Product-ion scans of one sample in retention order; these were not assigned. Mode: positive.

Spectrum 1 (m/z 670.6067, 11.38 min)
158.9644 1
160.0349 1
162.0593 1
226.9550 3
284.8402 1
341.1851 1
399.1748 1
424.9326 1
667.4049 1
668.5823 1
670.6057 100

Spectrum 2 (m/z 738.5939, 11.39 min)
226.9500 5
670.6076 100
671.6122 45
672.6172 11
674.5985 5

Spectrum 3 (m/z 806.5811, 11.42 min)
670.5090 9
670.6096 100
671.6125 52
672.6118 11

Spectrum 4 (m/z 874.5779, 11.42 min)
158.9652 95
226.9527 100
670.5349 6
670.6108 28
671.5360 4
671.6115 21

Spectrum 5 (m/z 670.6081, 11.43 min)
670.6081 100

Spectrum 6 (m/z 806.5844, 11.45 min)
670.6073 100
671.6102 44
672.6172 13

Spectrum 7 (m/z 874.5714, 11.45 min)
158.9659 100
226.9504 97
227.9543 5
670.6053 27
671.5689 5
671.6177 13

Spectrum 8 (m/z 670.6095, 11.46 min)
670.6084 100

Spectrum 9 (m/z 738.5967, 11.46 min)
670.6092 100
671.6115 46
672.6159 11

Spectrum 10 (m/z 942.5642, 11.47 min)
158.9663 30
226.9516 100
227.9559 4
294.9334 8
670.6105 20
671.6072 6

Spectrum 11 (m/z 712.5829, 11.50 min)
644.5913 100
645.4973 10
645.5978 45
646.5594 7
646.6042 12

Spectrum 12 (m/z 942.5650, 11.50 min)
158.9657 25
226.9518 100
294.9404 10
670.6039 17
671.6152 7

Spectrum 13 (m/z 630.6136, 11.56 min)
95.0902 8
158.9680 6
252.2672 23
262.2477 13
264.2648 100
265.2698 12
282.2767 17
283.2905 7
355.0538 6
560.2756 7
610.6091 10
611.5697 7
612.6102 10
628.6151 7

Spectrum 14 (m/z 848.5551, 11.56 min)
158.9672 100
226.9506 65
644.4726 7
644.6005 26
645.5925 19

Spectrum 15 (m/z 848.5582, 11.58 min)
158.9636 100
160.9710 6
226.9515 79
644.5953 28
645.5697 8
645.6093 8
646.6120 5

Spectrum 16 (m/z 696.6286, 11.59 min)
252.2696 10
264.2524 11
265.2592 7
693.4071 6
694.5715 5
696.6349 100

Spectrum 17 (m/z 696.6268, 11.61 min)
162.0551 4
283.2594 5
326.1627 6
558.2372 6
694.5506 8
696.6345 100

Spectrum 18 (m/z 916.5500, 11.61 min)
158.9661 50
159.9693 5
226.9505 100
227.9585 5
294.9376 8
644.5867 18
645.5894 9

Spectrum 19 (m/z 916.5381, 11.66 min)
158.9665 43
226.9516 100
294.9356 7
644.5841 13
645.5958 7

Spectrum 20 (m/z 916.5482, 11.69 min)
158.9627 36
226.9519 100
227.9513 6
294.9380 9
644.5873 14
645.5907 5
848.6884 5

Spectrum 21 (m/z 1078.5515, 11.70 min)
158.9658 17
226.9508 100
227.9556 6
294.9352 15
362.9272 19

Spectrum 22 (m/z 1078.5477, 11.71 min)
158.9587 5
226.9532 100
227.9558 7
294.9391 18
362.9256 22
430.8996 5

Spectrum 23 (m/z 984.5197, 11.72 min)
135.0032 6
158.9618 31
204.0519 4
226.8824 4
226.9538 100
227.9491 6
228.9572 9
294.9396 8
362.9211 6
363.2159 4
371.1070 5
644.5939 13
645.6034 7
671.6000 5

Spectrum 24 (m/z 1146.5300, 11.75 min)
158.9695 7
226.9505 100
285.0031 6
294.9386 16
299.0563 7
355.0699 25
359.0287 6
362.9244 36
371.0970 9
372.0966 5
373.0829 5
429.0899 8
430.9128 16
445.1241 7

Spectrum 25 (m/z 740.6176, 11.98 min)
158.9728 6
176.0661 6
200.9509 12
226.9541 10
670.6155 100
671.6116 59
672.4893 9
672.6240 98
673.5191 6
673.5529 8
673.6157 45
674.6393 23
675.6439 8
738.5046 5

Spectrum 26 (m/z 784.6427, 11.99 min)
184.0762 9
226.9543 46
243.9442 11
312.0432 8
645.5982 18
646.5992 10
647.6024 7
714.5319 8
714.6391 51
715.6360 14
716.4960 8
716.6516 100
717.6566 49
718.6425 16

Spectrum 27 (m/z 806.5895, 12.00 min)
146.9805 7
226.9541 25
526.2659 9
666.4770 7
670.4947 7
670.6110 45
671.4573 6
671.6190 21
672.6318 100
673.4528 6
673.6306 29
725.5754 8
740.6667 6
804.7082 6

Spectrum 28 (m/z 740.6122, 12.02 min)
226.9378 7
265.9622 8
670.5087 9
670.6120 76
671.5330 7
671.6127 48
672.4841 6
672.5250 13
672.6140 100
673.4424 8
673.5516 8
673.6312 47
674.6259 13
738.5547 6

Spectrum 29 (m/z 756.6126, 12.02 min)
135.0120 6
184.0746 5
685.6238 10
686.6057 6
688.5150 10
688.6212 84
689.4756 6
689.6204 31
690.5055 9
690.5437 13
690.6315 100
691.5392 9
691.6296 25
692.6388 6

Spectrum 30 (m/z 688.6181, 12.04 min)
184.0754 12
226.9478 7
269.9947 5
434.9688 4
684.6196 5
685.4385 21
685.5632 10
685.6293 35
686.3116 9
686.3569 9
686.4311 15
686.5823 12
686.6329 17
688.6190 100

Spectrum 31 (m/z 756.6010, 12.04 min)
158.9651 4
184.0766 5
216.9067 4
226.9528 7
684.6192 9
685.6354 14
688.4239 8
688.5232 9
688.6158 100
689.6202 40
690.6331 74
691.4061 5
691.6378 31
710.6093 5

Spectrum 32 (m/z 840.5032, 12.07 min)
158.9674 19
176.0734 7
200.9554 7
226.9004 9
226.9542 96
294.9407 17
362.9276 27
430.8986 11
498.9018 10
688.6261 6
689.6309 6
690.6451 9
720.5339 9
840.4960 100

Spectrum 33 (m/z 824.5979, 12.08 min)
135.0087 10
158.9665 8
226.9514 14
672.6237 7
684.6312 17
685.6442 9
686.6399 8
688.4890 15
688.6235 100
689.6279 50
690.6403 100
691.5673 8
691.6471 37
692.6407 9

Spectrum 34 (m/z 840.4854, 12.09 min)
158.9648 20
176.0692 6
226.8971 5
226.9530 100
227.9570 6
286.9682 5
294.9425 9
362.9319 22
430.9095 19
431.9132 5
498.8925 6
690.6418 5
720.5466 6
840.4901 66

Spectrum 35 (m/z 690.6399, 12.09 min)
184.0780 31
216.9266 28
226.9577 19
292.2841 5
465.1678 5
558.2354 5
688.5349 20
688.6169 88
690.6337 100

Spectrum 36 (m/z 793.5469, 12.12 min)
146.9832 22
184.0726 8
226.9538 10
542.3696 13
542.4921 80
543.4970 42
658.6112 52
659.6107 23
666.4832 100
667.4817 38
668.4856 18
725.5491 79
726.5601 38
727.5774 9

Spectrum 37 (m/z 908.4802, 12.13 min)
158.9710 13
164.9221 100
226.9496 62
294.9403 17
362.9285 24
430.8576 9
430.9277 12
725.5398 9
840.3726 11
840.4901 64
841.4290 10
841.4941 56
842.4474 11
842.4976 13

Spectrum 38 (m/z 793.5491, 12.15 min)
146.9836 29
226.9530 6
264.2654 7
542.4924 87
543.4943 32
544.4883 14
658.6127 15
659.6206 11
666.4850 100
667.4888 49
668.4764 9
725.5577 64
726.5641 31
727.5714 6

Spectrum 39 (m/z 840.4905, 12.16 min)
184.0741 6
200.9565 4
226.9122 2
226.9514 14
286.9771 3
362.9218 3
430.8947 3
506.2954 2
560.2795 2
720.5438 7
721.5464 3
722.5640 2
838.4899 3
840.4865 100

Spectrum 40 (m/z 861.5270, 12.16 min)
146.9854 20
158.9679 13
226.9556 19
542.4005 9
542.4935 74
543.4944 26
666.3488 7
666.4841 100
667.4801 31
668.4833 10
725.5571 88
726.4526 8
726.5499 30
727.5433 11

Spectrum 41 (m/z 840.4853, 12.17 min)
184.0743 3
226.9507 15
286.9785 4
304.9827 2
362.9313 3
430.9140 3
544.2540 2
586.2796 4
720.5395 11
721.5418 4
725.5426 2
760.4998 3
838.4611 5
840.4855 100

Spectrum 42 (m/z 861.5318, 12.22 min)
146.9832 16
158.9638 7
226.9484 20
362.9211 6
542.4880 82
543.4912 29
560.2597 9
666.4796 100
667.4825 46
668.4997 9
725.4303 8
725.5581 92
726.5552 46
727.5625 7

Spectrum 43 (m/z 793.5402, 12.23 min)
146.9835 17
158.9646 5
200.9498 5
226.9513 15
542.4899 77
543.4915 31
544.4990 6
666.4819 100
667.3915 5
667.4850 36
668.4872 9
725.5523 66
726.5596 32
727.5687 7

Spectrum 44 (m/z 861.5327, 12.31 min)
146.9833 15
200.9547 10
226.9522 13
520.5137 11
542.4913 96
543.4939 36
544.4901 9
666.4803 100
667.4857 45
668.4880 12
725.4249 10
725.5536 75
726.5587 39
727.5602 14

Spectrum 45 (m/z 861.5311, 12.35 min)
146.9834 29
226.9556 22
542.4860 65
543.4142 7
543.4963 53
544.5078 7
666.4857 95
667.4288 8
667.4957 38
668.4861 13
725.4245 7
725.5638 100
726.4515 7
726.5541 45

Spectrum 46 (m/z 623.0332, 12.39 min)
287.9438 7
289.9386 7
331.9541 8
351.9598 10
393.9714 34
413.9733 15
415.9684 13
455.9892 19
475.9952 28
477.9868 43
540.0078 100
541.0038 9
558.0146 37
623.0339 87

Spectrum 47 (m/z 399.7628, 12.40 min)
104.1044 4
115.9645 6
131.9780 5
184.0743 100
214.9444 10
254.0091 6
256.0012 36
257.0027 5
258.0040 7
264.2642 18
265.2698 4
274.0133 22
388.2352 6

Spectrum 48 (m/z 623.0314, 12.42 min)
289.9388 8
331.9503 9
351.9602 9
353.9596 8
393.9699 23
413.9712 16
415.9769 15
455.9856 13
475.9952 26
477.9912 42
540.0050 94
541.0126 13
558.0153 29
623.0315 100

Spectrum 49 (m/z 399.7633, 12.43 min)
115.9642 9
121.0961 6
133.9730 16
151.9852 13
184.0753 100
214.9406 14
253.9992 7
255.9523 6
256.0031 97
257.0121 12
264.2673 29
272.0251 9
274.0138 39
389.2319 6

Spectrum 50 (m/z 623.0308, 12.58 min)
289.9431 6
331.9544 14
333.9479 7
351.9638 9
393.9685 24
413.9734 17
415.9699 12
455.9864 21
475.9915 21
477.9905 35
540.0059 100
541.0125 12
558.0154 33
623.0294 83

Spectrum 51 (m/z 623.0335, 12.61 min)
125.9934 9
331.9532 15
351.9603 12
393.9703 28
413.9766 19
415.9735 16
455.9875 20
475.9948 26
477.9894 39
478.9889 8
540.0051 100
541.0100 11
558.0166 34
623.0328 92

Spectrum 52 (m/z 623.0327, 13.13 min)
289.9451 8
331.9512 15
351.9606 11
393.9703 23
413.9757 15
415.9713 13
455.9872 25
457.9828 6
475.9940 27
477.9905 38
540.0054 100
541.0090 10
558.0169 34
623.0325 89

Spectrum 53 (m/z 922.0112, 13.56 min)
644.0324 3
789.9927 4
922.0098 100

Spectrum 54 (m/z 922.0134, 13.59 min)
300.9325 3
304.2609 3
354.9541 3
545.9747 3
789.9865 3
852.7629 3
922.0211 100

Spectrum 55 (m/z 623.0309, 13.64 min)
289.9442 7
331.9532 14
351.9567 10
393.9717 25
413.9749 17
415.9735 17
455.9863 21
457.9841 7
475.9929 26
477.9893 43
540.0060 100
541.0095 13
558.0159 35
623.0301 98

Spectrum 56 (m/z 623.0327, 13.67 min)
289.9456 8
331.9543 14
351.9609 9
393.9690 24
413.9766 16
415.9727 15
455.9873 24
457.9897 8
475.9933 26
477.9905 39
540.0054 100
541.0051 14
558.0176 33
623.0314 93

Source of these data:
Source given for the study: animalia
MS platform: maXis
Preparation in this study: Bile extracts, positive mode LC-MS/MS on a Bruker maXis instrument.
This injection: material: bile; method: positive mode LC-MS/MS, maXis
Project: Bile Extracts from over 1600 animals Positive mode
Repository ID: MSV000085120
